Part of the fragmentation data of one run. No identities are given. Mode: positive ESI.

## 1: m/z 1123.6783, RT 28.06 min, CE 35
1065.5588|1.00
1105.5945|0.24
994.5303|0.08
1037.5916|0.04
1095.5311|0.03
863.5156|0.02

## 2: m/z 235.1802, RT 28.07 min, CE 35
86.0121|1.00
87.1054|0.06

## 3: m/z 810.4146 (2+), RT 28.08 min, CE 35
736.9842|1.00
736.2929|0.94
679.7771|0.62
680.5165|0.44
1164.4740|0.36
788.0477|0.25
1165.4858|0.18
665.7927|0.16
722.3607|0.15
1065.3978|0.14
1221.4532|0.13
666.5162|0.13
793.1616|0.12
723.0714|0.12
1222.5676|0.11
788.9185|0.09
727.5848|0.09
1066.4884|0.09
1166.4805|0.08
994.3894|0.07
794.0777|0.05
308.2384|0.05
995.4211|0.04
538.2314|0.03
671.2280|0.03
421.2544|0.03
456.2800|0.03
728.5436|0.03
681.4436|0.03
555.1837|0.03
1358.6759|0.03
1223.4818|0.03
439.2521|0.03
714.3112|0.02
626.3314|0.02
737.9614|0.02

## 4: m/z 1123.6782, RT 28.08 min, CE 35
1065.5637|1.00
1105.6157|0.25
994.5273|0.07
1037.6321|0.04
1095.5518|0.04
1066.5040|0.03
863.5217|0.03

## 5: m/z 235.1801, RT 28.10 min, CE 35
85.9990|1.00
87.0319|0.05

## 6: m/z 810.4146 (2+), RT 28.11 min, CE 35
736.7470|1.00
680.5333|0.35
679.8466|0.28
1164.4202|0.21
788.1328|0.16
736.1463|0.15
666.3443|0.14
722.4724|0.12
1165.5033|0.11
1221.5903|0.09
1065.4031|0.08
793.4355|0.07
723.1154|0.07
727.7325|0.05
1222.5465|0.05
994.4321|0.05
1066.4806|0.04
1166.6385|0.03
308.2104|0.03
995.3759|0.03
728.4845|0.02
792.7845|0.02
538.3069|0.02
1223.5525|0.02

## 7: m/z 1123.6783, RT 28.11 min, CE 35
1065.5251|1.00
1105.5414|0.23
994.5481|0.07
1037.6068|0.04
1095.5857|0.03
863.4553|0.02
1066.5741|0.02

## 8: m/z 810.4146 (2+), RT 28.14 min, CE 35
736.7597|1.00
680.2505|0.52
1164.4255|0.20
788.1129|0.17
736.1494|0.16
666.1345|0.13
1165.4738|0.11
1221.5104|0.08
1065.3949|0.08
722.4159|0.08
679.6052|0.07
793.1072|0.07
723.1649|0.07
1222.5115|0.05
727.6786|0.05
1066.5039|0.05
994.3592|0.04
794.0818|0.04
1166.5649|0.03
308.2912|0.02
788.9726|0.02
995.4138|0.02
456.1599|0.02

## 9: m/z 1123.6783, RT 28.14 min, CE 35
1065.5509|1.00
1105.6393|0.25
994.5077|0.08
1095.5653|0.04
1037.5535|0.04
863.5771|0.03

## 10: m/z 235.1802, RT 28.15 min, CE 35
85.9854|1.00
87.0917|0.06

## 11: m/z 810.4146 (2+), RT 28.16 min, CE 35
736.6096|1.00
680.0684|0.52
1164.4724|0.20
788.0761|0.16
666.0869|0.15
722.6041|0.12
737.5361|0.12
1165.4756|0.11
681.0080|0.09
1221.5767|0.08
1065.4603|0.07
1222.5371|0.06
727.7399|0.05
793.3609|0.05
994.3480|0.04
1166.4900|0.04
1066.4409|0.03
308.1981|0.03
794.0724|0.03
666.9498|0.03
788.9350|0.02
421.2261|0.02

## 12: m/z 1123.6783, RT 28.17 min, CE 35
1065.6118|1.00
1105.6077|0.23
994.4973|0.07
1037.5688|0.04
1095.6042|0.03
863.4686|0.03
1066.6392|0.03

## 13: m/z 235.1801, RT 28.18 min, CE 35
86.0138|1.00
87.0488|0.05

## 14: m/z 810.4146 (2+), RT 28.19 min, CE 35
736.3740|1.00
737.0342|0.66
680.5099|0.46
679.7704|0.45
1164.4409|0.27
722.6275|0.19
1165.5010|0.16
787.8231|0.14
788.4743|0.14
1221.5051|0.13
665.8954|0.13
793.2689|0.13
1065.3755|0.11
666.5382|0.10
1222.5192|0.08
994.3118|0.07
728.0280|0.06
1166.5391|0.06
1066.4525|0.05
308.2394|0.04
794.1635|0.04
723.5226|0.04
456.1810|0.03
671.4232|0.03
538.2557|0.03
727.3471|0.02
1223.4496|0.02
995.4971|0.02
1359.6731|0.02

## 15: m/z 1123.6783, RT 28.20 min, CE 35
1065.5425|1.00
1105.5942|0.25
994.5432|0.07
1037.5115|0.04
1095.6089|0.03
863.5280|0.02

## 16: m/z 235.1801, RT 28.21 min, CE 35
86.0090|1.00
87.1171|0.05

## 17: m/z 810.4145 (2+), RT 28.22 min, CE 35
736.5784|1.00
679.8450|0.33
680.5231|0.24
1164.4663|0.20
666.0327|0.16
737.5416|0.12
787.8375|0.11
1165.4850|0.10
723.0137|0.08
1221.5865|0.08
1065.4900|0.08
788.4536|0.08
722.2927|0.07
793.1988|0.06
1222.5486|0.06
794.0417|0.04
1066.4546|0.04
994.3375|0.04
727.7039|0.04
789.1320|0.03
1166.5059|0.03
666.9878|0.03
308.2610|0.03
735.9630|0.03
995.4470|0.03
1223.4421|0.02
681.6013|0.02
456.2632|0.02

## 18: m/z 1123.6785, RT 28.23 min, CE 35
1065.5691|1.00
1105.5492|0.24
994.5149|0.07
1037.5712|0.04
1095.5249|0.04
863.4475|0.02

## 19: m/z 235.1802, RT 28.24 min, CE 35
86.0044|1.00
87.0686|0.06

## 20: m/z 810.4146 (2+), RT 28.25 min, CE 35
736.3367|1.00
680.0394|0.85
737.0402|0.81
1164.4869|0.31
788.1078|0.26
1165.5370|0.22
665.8502|0.16
722.4619|0.16
680.9807|0.16
1221.5352|0.15
1065.4700|0.14
666.5804|0.14
1222.5391|0.10
727.7294|0.07
723.1470|0.07
793.6876|0.07
994.3345|0.07
1166.4584|0.06
792.9384|0.06
789.0889|0.05
308.2373|0.05
1066.5098|0.05
728.5538|0.04
995.4146|0.03
456.2292|0.03
1358.6715|0.03
737.9482|0.03
671.1901|0.02
439.1990|0.02
626.3154|0.02
1136.4504|0.02
794.4670|0.02
671.9796|0.02

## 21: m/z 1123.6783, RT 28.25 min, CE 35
1065.5745|1.00
1105.5862|0.23
994.5076|0.08
1037.5325|0.05
1095.5854|0.03
863.3475|0.03

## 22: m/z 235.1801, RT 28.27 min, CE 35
86.0275|1.00
87.0201|0.05

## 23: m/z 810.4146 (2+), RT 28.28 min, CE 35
736.3163|1.00
680.0119|0.73
737.0418|0.70
1164.4438|0.29
788.0102|0.23
1165.4758|0.20
680.9827|0.15
722.4249|0.14
1065.4454|0.14
1221.4974|0.13
793.5193|0.12
665.8316|0.12
723.0986|0.11
994.3916|0.09
1222.4641|0.09
666.5592|0.08
727.6617|0.08
1066.4625|0.07
1166.5409|0.06
789.0073|0.05
728.3878|0.04
538.2687|0.04
456.2515|0.03
308.1647|0.03
1223.3628|0.03
738.1780|0.03
780.1901|0.02
995.4366|0.02
792.7217|0.02
1067.6007|0.02
421.2469|0.02

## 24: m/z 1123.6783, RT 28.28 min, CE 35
1065.5754|1.00
1105.6028|0.25
994.5734|0.08
1037.5549|0.05
1095.5603|0.04
1066.5719|0.02

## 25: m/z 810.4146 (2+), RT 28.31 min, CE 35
736.5332|1.00
679.7693|0.26
680.5109|0.26
1164.4348|0.18
737.4283|0.14
788.0572|0.12
722.5652|0.12
1165.4285|0.11
1221.4884|0.09
665.8743|0.08
666.5678|0.07
1065.4031|0.07
793.5585|0.06
727.6849|0.05
1066.4437|0.05
1222.5342|0.04
994.3834|0.04
1166.6299|0.03
792.8306|0.03
308.2081|0.02
789.0102|0.02

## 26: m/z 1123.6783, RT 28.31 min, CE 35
1065.6099|1.00
1105.6339|0.25
994.5509|0.08
1037.6160|0.04
1095.5948|0.03
863.4600|0.03
1066.5593|0.02

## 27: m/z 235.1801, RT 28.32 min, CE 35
85.9926|1.00
87.0574|0.06

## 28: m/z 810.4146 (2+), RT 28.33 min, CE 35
736.4107|1.00
737.0425|0.73
679.8304|0.54
680.5389|0.39
1164.4449|0.33
722.6906|0.21
1165.4908|0.19
788.4324|0.19
1065.4484|0.16
665.8630|0.14
1221.4839|0.13
793.1741|0.13
787.8050|0.12
666.5082|0.11
1222.5116|0.09
727.8249|0.08
994.4317|0.07
1066.4379|0.06
1166.7008|0.05
308.2814|0.04
794.1425|0.04
735.5181|0.04
456.1606|0.04
439.1888|0.04
1358.6171|0.03
1223.4161|0.03
671.5885|0.03
723.6072|0.03
728.6138|0.02
995.5070|0.02
555.3651|0.02
780.2744|0.02
1136.5564|0.02

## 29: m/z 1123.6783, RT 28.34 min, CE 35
1065.5566|1.00
1105.6096|0.24
994.5244|0.08
1037.6426|0.04
1095.5635|0.03
863.4575|0.03
1066.6489|0.02

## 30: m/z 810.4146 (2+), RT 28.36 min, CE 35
736.5596|1.00
680.5410|0.30
679.7783|0.28
1164.4414|0.19
788.1117|0.19
722.5646|0.13
665.9141|0.11
1165.5132|0.11
737.4876|0.10
1221.5044|0.08
1065.3835|0.07
1222.4729|0.07
793.2316|0.06
666.5718|0.05
1066.4702|0.05
994.4316|0.05
793.9659|0.04
728.0474|0.03
1166.4998|0.03
723.4266|0.03
308.1982|0.03
727.4021|0.02
788.9954|0.02
456.2226|0.02
1223.4612|0.02
555.3004|0.02

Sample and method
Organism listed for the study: Cucurbita maxima
Acquired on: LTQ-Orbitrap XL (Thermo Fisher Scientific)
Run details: tissue: fruit; treatment: boiled; isolate: KDRI2022_SE67_CM0001; organism: Cucurbita maxima
Dataset: LC-MS analysis of boiled squash
